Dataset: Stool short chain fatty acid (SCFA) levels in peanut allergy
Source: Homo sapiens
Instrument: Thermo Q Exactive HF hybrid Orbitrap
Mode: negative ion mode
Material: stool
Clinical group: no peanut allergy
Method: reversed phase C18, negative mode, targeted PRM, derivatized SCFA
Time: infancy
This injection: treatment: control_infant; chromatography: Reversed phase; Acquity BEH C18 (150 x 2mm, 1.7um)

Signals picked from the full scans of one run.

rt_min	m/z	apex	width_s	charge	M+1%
4.02	164.0341	2.0e4	3	-	-
4.02	163.0388	1.8e4	2	-	-
4.02	160.0391	9.9e3	1	-	-
4.02	179.0339	9.2e3	1	-	-
4.02	209.0658	7.4e3	1	-	-
4.02	203.1028	2.1e4	5	-	-
4.04	332.8591	2.0e4	4	-	-
4.04	376.8506	2.0e4	2	-	-
4.04	349.8664	1.9e4	2	-	-
4.04	417.8541	1.8e4	2	-	-
4.04	199.8858	1.6e4	4	-	-
4.04	394.8166	1.1e4	2	-	-
4.05	408.8226	1.7e4	3	-	-
4.05	194.9047	1.6e4	3	-	-
4.05	161.9124	1.6e4	4	-	-
4.05	188.9481	1.5e4	2	-	-
4.05	335.8612	1.5e4	2	-	-
4.05	197.0658	1.5e4	4	-	-
4.05	376.8851	1.4e4	2	-	-
4.05	253.9030	1.3e4	3	-	-
4.06	224.8604	2.1e4	5	-	-
4.06	379.8200	1.8e4	6	-	-
4.06	286.8405	1.6e4	1	-	-
4.06	388.8410	1.5e4	2	-	-
4.06	328.8299	1.5e4	4	-	-
4.06	357.8380	1.4e4	3	-	-
4.06	319.8089	1.4e4	5	-	-
4.06	175.8861	1.2e4	2	-	-
4.06	233.8554	1.2e4	2	-	-
4.06	433.8014	1.2e4	3	-	-
4.06	230.8812	1.1e4	4	-	-
4.06	325.8435	1.7e4	4	-	-
4.06	208.8239	1.7e4	4	-	-
4.06	220.8483	1.7e4	2	-	-
4.06	281.1236	1.7e4	8	-	-
4.06	161.8486	1.2e4	3	-	-
4.06	236.8569	1.2e4	2	-	-
4.06	400.8560	9.9e3	4	-	-
4.07	325.9058	2.2e4	16	-	-
4.07	311.8329	2.1e4	5	-	-
4.07	251.8629	1.7e4	10	-	-
4.07	150.9331	1.6e4	6	-	-
4.07	447.8260	1.5e4	5	-	-
4.07	259.8553	1.5e4	2	-	-
4.07	233.1037	1.5e4	8	-	-
4.07	219.9492	1.4e4	5	-	-
4.07	401.8817	1.3e4	4	-	-
4.07	385.8328	1.3e4	3	-	-
4.08	251.8215	2.0e4	6	-	-
4.08	193.9257	2.0e4	8	-	-
4.08	172.8701	1.9e4	7	-	-
4.08	152.9241	1.8e4	16	-	-
4.08	182.9204	1.7e4	4	-	-
4.08	408.8469	1.6e4	4	-	-
4.08	346.8666	1.6e4	9	-	-
4.08	455.7860	1.5e4	2	-	-
4.08	169.9063	1.5e4	14	-	-
4.08	266.8722	2.2e4	11	-	-
4.08	244.8996	2.0e4	6	-	-
4.08	199.8892	1.3e4	6	-	-
4.08	221.8416	1.3e4	31	-	-
4.08	268.8771	1.2e4	2	-	-
4.09	254.8795	1.6e4	9	-	-
4.09	204.9360	1.6e4	12	-	-
4.09	334.8600	1.3e4	10	-	-
4.09	301.8230	1.3e4	4	-	-
4.09	319.8885	1.2e4	10	-	-
4.09	214.8915	1.1e4	4	-	-
4.09	386.8618	2.2e4	10	-	-
4.09	366.8690	2.2e4	9	-	-
4.09	253.8600	2.1e4	7	-	-
4.09	268.8678	1.9e4	8	-	-
4.09	420.8587	1.8e4	18	-	-
4.09	345.8932	1.7e4	7	-	-
4.09	334.8690	1.6e4	8	-	-
4.09	423.8490	1.4e4	2	-	-
4.09	388.8579	1.3e4	10	-	-
4.09	274.8583	1.2e4	6	-	-
4.09	349.9008	1.1e4	4	-	-
4.09	266.8817	1.8e4	7	-	-
4.09	357.8567	1.8e4	9	-	-
4.09	278.8526	1.6e4	10	-	-
4.09	200.8798	1.5e4	6	-	-
4.09	187.8877	1.4e4	24	-	-
4.09	410.8417	1.3e4	3	-	-
4.09	188.8649	1.1e4	3	-	-
4.09	344.8213	1.1e4	6	-	-
4.10	286.9075	2.1e4	26	-	-
4.10	163.9401	2.0e4	18	-	-
4.10	312.8579	1.9e4	8	-	-
4.10	312.8875	1.8e4	3	-	-
4.10	367.8145	1.7e4	7	-	-
4.10	248.9213	1.6e4	9	-	-
4.10	426.8061	1.5e4	19	-	-
4.10	200.8892	1.5e4	5	-	-
4.10	199.9203	1.4e4	6	-	-
4.10	281.9135	1.3e4	10	-	-
4.10	387.8332	1.2e4	4	-	-
4.10	460.8562	1.2e4	2	-	-
4.10	405.8755	1.1e4	3	-	-
4.10	181.9308	2.2e4	22	-	-
4.10	219.8445	2.2e4	21	-	-
4.10	321.9029	2.2e4	30	-	-
4.10	189.9201	2.0e4	14	-	-
4.10	186.8915	1.8e4	9	-	-
4.10	300.9182	1.8e4	12	-	-
4.10	195.9236	1.7e4	7	-	-
4.10	287.9052	1.7e4	19	-	-
4.10	164.8963	1.5e4	5	-	-
4.10	249.9181	1.5e4	32	-	-
4.10	216.8682	1.4e4	7	-	-
4.11	211.8299	2.3e4	20	-	-
4.11	261.9191	2.2e4	8	-	-
4.11	269.9055	1.3e4	23	-	-
4.11	159.0843	1.2e4	12	-	-
4.11	265.9100	2.2e4	14	-	-
4.11	267.8863	2.0e4	21	-	-
4.11	155.8644	1.7e4	5	-	-
4.11	295.8811	1.6e4	35	-	-
4.11	418.8450	1.3e4	5	-	-
4.11	216.8884	1.0e4	3	-	-
4.11	264.9133	9.7e3	4	-	-
4.12	169.8324	2.2e4	24	-	-
4.12	411.8928	2.0e4	17	-	-
4.12	306.8583	1.9e4	9	-	-
4.12	291.8739	1.8e4	26	-	-
4.12	195.9060	1.6e4	22	-	-
4.12	279.9013	1.6e4	5	-	-
4.12	174.9964	1.4e4	2	-	-
4.12	305.8844	1.3e4	8	-	-
4.12	198.9206	1.3e4	6	-	-
4.12	247.8842	1.2e4	9	-	-
4.12	294.8844	1.1e4	1	-	-
4.12	187.0965	1.0e4	4	-	-
4.12	464.8776	1.9e4	11	-	-
4.12	325.8616	1.9e4	25	-	-
4.12	345.8634	1.7e4	22	-	-
4.12	158.8917	1.5e4	13	-	-
4.12	259.9088	1.4e4	24	-	-
4.12	282.9530	1.3e4	4	-	-
4.12	355.8928	1.2e4	2	-	-
4.12	168.8351	1.2e4	2	-	-
4.12	272.8798	9.7e3	5	-	-
4.13	377.8567	1.8e4	18	-	-
4.13	240.1255	1.4e4	3	-	-
4.13	160.9114	1.4e4	36	-	-
4.13	288.9140	1.3e4	11	-	-
4.13	369.8601	1.3e4	40	-	-
4.13	403.8776	1.6e4	41	-	-
4.13	437.8476	1.5e4	29	-	-
4.14	206.8392	1.6e4	21	-	-
4.14	340.0779	1.4e4	4	-	-
4.14	164.0453	1.3e4	17	-	-
4.14	484.8335	1.3e4	4	-	-
4.14	423.8484	9.9e3	1	-	-
4.14	272.8983	8.2e3	4	-	-
4.14	388.8904	2.2e4	35	-	-
4.14	213.8866	1.8e4	15	-	-
4.14	282.9490	1.4e4	17	-	-
4.14	321.9418	1.6e4	18	-	-
4.14	238.8703	1.2e4	8	-	-
4.14	194.9261	9.3e3	3	-	-
4.15	392.8455	2.2e4	14	-	-
4.15	337.8883	2.2e4	28	-	-
4.15	299.9902	2.1e4	5	-	-
4.15	327.9732	2.0e4	45	-	-
4.15	369.9049	1.6e4	34	-	-
4.15	333.8768	1.3e4	27	-	-
4.15	216.8699	1.2e4	9	-	-
4.15	207.0501	1.2e4	11	-	-
4.15	174.9967	1.0e4	1	-	-
4.16	279.9540	1.5e4	28	-	-
4.16	239.8958	1.5e4	30	-	-
4.16	196.9442	1.4e4	21	-	-
4.16	163.8457	1.2e4	6	-	-
4.16	220.9230	1.1e4	2	-	-
4.16	387.8332	9.2e3	3	-	-
4.16	277.9135	8.2e3	5	-	-
4.16	291.8644	1.8e4	22	-	-
4.16	345.9010	1.4e4	30	-	-
4.16	319.9829	1.1e4	7	-	-
4.16	287.9154	8.7e3	2	-	-
4.17	433.8358	1.3e4	27	-	-
4.17	460.8562	1.3e4	14	-	-
4.17	161.8486	1.1e4	10	-	-
4.17	237.8968	2.2e4	5	-	-
4.17	174.9139	1.8e4	8	-	-
4.17	242.8867	1.6e4	27	-	-
4.17	171.0188	1.5e4	6	-	-
4.17	341.9049	1.1e4	3	-	-
4.17	180.9114	1.1e4	4	-	-
4.17	438.8730	9.3e3	4	-	-
4.18	231.8625	2.3e4	25	-	-
4.18	235.8612	1.8e4	6	-	-
4.18	282.8793	1.4e4	24	-	-
4.18	207.8771	1.4e4	5	-	-
4.18	231.8530	1.3e4	25	-	-
4.18	203.1027	1.1e4	1	-	-
4.18	417.9242	9.5e3	2	-	-
4.18	429.8587	2.3e4	51	-	-
4.18	216.8978	2.0e4	42	-	-
4.18	405.8754	1.6e4	18	-	-
4.18	299.8405	1.5e4	13	-	-
4.18	162.9112	1.4e4	88	-	-
4.18	355.8543	1.4e4	28	-	-
4.18	184.8886	1.1e4	3	-	-
4.18	201.0758	9.4e3	3	-	-
4.19	268.9201	1.3e4	5	-	-
4.19	323.8998	1.3e4	50	-	-
4.19	282.9358	9.7e3	4	-	-
4.19	226.8982	1.5e4	9	-	-
4.19	180.9294	1.3e4	8	-	-
4.19	164.0341	1.3e4	8	-	-
4.19	273.9228	1.8e4	26	-	-
4.19	159.9640	1.7e4	30	-	-
4.19	216.8883	1.3e4	33	-	-
4.19	171.8307	1.1e4	3	-	-
4.20	264.9279	1.4e4	63	-	-
4.20	224.8822	1.6e4	94	-	-
4.20	166.0133	1.2e4	33	-	-
4.20	212.8859	9.5e3	2	-	-
4.21	171.0263	1.6e4	61	-	-
4.21	186.9382	1.3e4	76	-	-
4.21	344.8213	1.0e4	3	-	-
4.21	456.8780	8.2e3	3	-	-
4.22	223.9014	2.1e4	11	-	-
4.22	177.9044	9.8e3	3	-	-
4.22	492.8046	9.6e3	2	-	-
4.22	176.8995	9.4e3	6	-	-
4.22	196.9428	9.4e3	4	-	-
4.22	187.9103	9.4e3	3	-	-
4.22	186.9111	1.2e4	8	-	-
4.22	495.8452	9.6e3	8	-	-
4.23	226.0689	1.1e4	33	-	-
4.23	151.0388	9.8e3	2	-	-
4.23	355.8929	9.6e3	3	-	-
4.23	272.8798	1.3e4	52	-	-
4.23	341.9049	1.2e4	4	-	-
4.23	421.8422	8.1e3	3	-	-
4.24	401.8818	7.8e3	3	-	-
4.24	383.8505	2.0e4	26	-	-
4.24	226.8998	1.2e4	7	-	-
4.24	418.8451	1.0e4	5	-	-
4.24	191.9306	1.0e4	5	-	-
4.24	340.8762	8.8e3	5	-	-
4.25	363.8688	2.0e4	42	-	-
4.25	399.9190	1.6e4	25	-	-
4.25	244.8969	1.5e4	88	-	-
4.25	216.9085	1.3e4	25	-	-
4.25	237.8964	1.7e4	5	-	-
4.25	223.9013	1.6e4	1	-	-
4.25	171.9399	1.2e4	44	-	-
4.26	164.8349	1.1e4	7	-	-
4.26	249.9340	1.8e4	55	-	-
4.26	204.9557	9.9e3	8	-	-
4.26	168.9469	9.2e3	7	-	-
4.27	265.9271	1.4e4	82	-	-
4.27	360.8570	9.7e3	7	-	-
4.27	273.8841	8.4e3	1	-	-
4.27	235.9898	1.7e4	16	-	-
4.27	181.0154	1.1e4	8	-	-
4.27	220.9230	9.6e3	9	-	-
4.27	222.9186	9.3e3	3	-	-
4.27	169.0494	1.0e4	3	-	-
4.27	255.8605	1.0e4	12	-	-
4.28	299.8500	1.7e4	35	-	-
4.28	384.8929	1.0e4	6	-	-
4.28	388.8733	8.4e3	2	-	-
4.28	228.9594	1.3e4	38	-	-
4.28	211.9135	1.3e4	6	-	-
4.28	202.9599	1.0e4	12	-	-
4.28	299.8270	9.3e3	3	-	-
4.29	174.9959	1.7e4	12	-	-
4.29	417.9243	9.8e3	2	-	-
4.29	214.8914	8.6e3	4	-	-
4.29	492.8047	1.1e4	4	-	-
4.29	438.8729	1.0e4	12	-	-
4.29	163.8456	8.8e3	3	-	-
4.29	310.8867	8.4e3	4	-	-
4.29	277.9135	8.3e3	2	-	-
4.29	203.1027	8.3e3	2	-	-
4.30	223.9014	1.9e4	45	-	-
4.30	268.9202	1.1e4	54	-	-
4.30	171.8307	8.8e3	3	-	-
4.30	306.8768	1.1e4	6	-	-
4.30	243.9553	9.5e3	4	-	-
4.30	393.8487	9.2e3	2	-	-
4.31	160.9142	1.8e4	93	-	-
4.31	247.8894	1.1e4	6	-	-
4.31	161.8486	1.0e4	5	-	-
4.31	168.8350	1.0e4	7	-	-
4.31	266.8722	9.2e3	5	-	-
4.31	174.9137	1.8e4	12	-	-
4.31	235.8606	1.5e4	14	-	-
4.31	212.8859	1.1e4	68	-	-
4.31	207.8769	1.0e4	10	-	-
4.31	208.9822	9.2e3	20	-	-
4.31	456.8779	8.8e3	1	-	-
4.31	191.9299	8.8e3	2	-	-
4.32	290.9026	1.9e4	139	-	-
4.32	247.8841	1.1e4	9	-	-
4.32	238.8891	1.6e4	46	-	-
4.32	359.8518	1.5e4	18	-	-
4.32	166.9421	1.3e4	55	-	-
4.32	237.8872	1.2e4	4	-	-
4.32	198.0783	1.1e4	5	-	-
4.32	286.9115	9.1e3	2	-	-
4.32	288.9527	1.1e4	10	-	-
4.32	151.0387	8.6e3	11	-	-
4.32	464.8681	7.8e3	2	-	-
4.33	316.8867	1.9e4	24	-	-
4.33	184.8886	1.0e4	6	-	-
4.33	258.8914	9.7e3	11	-	-
4.33	204.9657	9.5e3	6	-	-
4.33	349.8416	8.3e3	2	-	-
4.33	345.8931	8.3e3	4	-	-
4.33	327.8590	7.8e3	3	-	-
4.33	389.8908	1.2e4	69	-	-
4.33	210.9826	1.0e4	5	-	-
4.33	310.8866	9.9e3	2	-	-
4.33	239.1280	8.8e3	9	-	-
4.34	158.8917	1.1e4	5	-	-
4.34	207.0501	1.0e4	10	-	-
4.34	193.9256	8.7e3	4	-	-
4.34	284.9058	8.5e3	8	-	-
4.34	228.9933	7.1e3	2	-	-
4.34	255.0326	1.7e4	35	-	-
4.34	159.1014	1.3e4	49	-	-
4.34	298.1038	1.3e4	4	-	-
4.34	340.8763	9.4e3	2	-	-
4.34	222.9186	8.4e3	16	-	-
4.34	236.9114	8.1e3	2	-	-
4.34	431.8558	7.6e3	1	-	-
4.35	306.8581	1.1e4	7	-	-
4.35	388.8577	9.4e3	2	-	-
4.35	387.8751	9.2e3	3	-	-
4.35	300.9186	7.8e3	4	-	-
4.35	164.0341	1.1e4	17	-	-
4.35	333.8971	8.4e3	2	-	-
4.35	154.9452	1.5e4	58	-	-
4.35	312.8576	9.6e3	3	-	-
4.35	492.8048	8.6e3	2	-	-
4.35	191.9307	8.0e3	4	-	-
4.36	288.9141	1.1e4	3	-	-
4.37	282.9529	1.2e4	12	-	-
4.37	250.9149	9.4e3	4	-	-
4.37	320.8902	9.2e3	2	-	-
4.37	255.9502	8.2e3	5	-	-
4.37	355.8928	8.1e3	3	-	-
4.37	379.9211	8.1e3	2	-	-
4.37	154.9949	1.7e4	50	-	-
4.37	411.8539	1.4e4	21	-	-
4.37	292.9862	1.3e4	64	-	-
4.37	341.9049	1.0e4	5	-	-
4.37	261.9191	9.2e3	3	-	-
4.37	244.1535	8.2e3	4	-	-
4.37	253.8599	7.7e3	2	-	-
4.38	174.9958	1.6e4	5	-	-
4.38	319.8883	8.7e3	3	-	-
4.38	200.9853	1.6e4	58	-	-
4.38	180.9290	1.3e4	15	-	-
4.38	360.8571	1.2e4	11	-	-
4.38	186.9111	1.1e4	8	-	-
4.38	194.9263	7.2e3	4	-	-
4.39	237.8968	1.4e4	17	-	-
4.39	267.9231	1.0e4	6	-	-
4.40	243.9554	1.1e4	7	-	-
4.40	246.1632	7.8e3	2	-	-
4.40	245.1023	7.4e3	3	-	-
4.41	231.0866	6.9e3	3	-	-
4.41	285.1702	1.5e4	3	-	-
4.41	319.9829	9.2e3	15	-	-
4.41	178.8776	7.8e3	4	-	-
4.41	183.9131	7.5e3	3	-	-
4.41	242.8743	7.3e3	1	-	-
4.42	292.8698	1.5e4	102	-	-
4.42	423.8420	1.1e4	16	-	-
4.42	341.9050	9.6e3	3	-	-
4.42	256.8945	1.9e4	70	-	-
4.42	244.8874	1.7e4	96	-	-
4.42	384.8929	1.1e4	83	-	-
4.42	187.0601	1.0e4	20	-	-
4.42	226.8996	9.7e3	4	-	-
4.42	460.8562	9.3e3	4	-	-
4.42	161.8486	9.1e3	1	-	-
4.42	214.8914	9.1e3	7	-	-
4.42	271.9067	8.0e3	2	-	-
4.42	333.9145	7.3e3	4	-	-
4.42	187.0132	1.8e4	39	-	-
4.42	231.8705	1.1e4	7	-	-
4.42	306.8581	8.8e3	7	-	-
4.42	189.0290	8.6e3	2	-	-
4.42	247.8895	8.5e3	3	-	-
4.42	207.9834	7.8e3	3	-	-
4.42	163.8457	7.4e3	6	-	-
4.42	173.0444	6.9e3	3	-	-
4.43	158.8917	9.1e3	3	-	-
4.43	288.9140	8.8e3	9	-	-
4.43	286.9115	7.4e3	3	-	-
4.43	375.0788	6.9e3	2	-	-
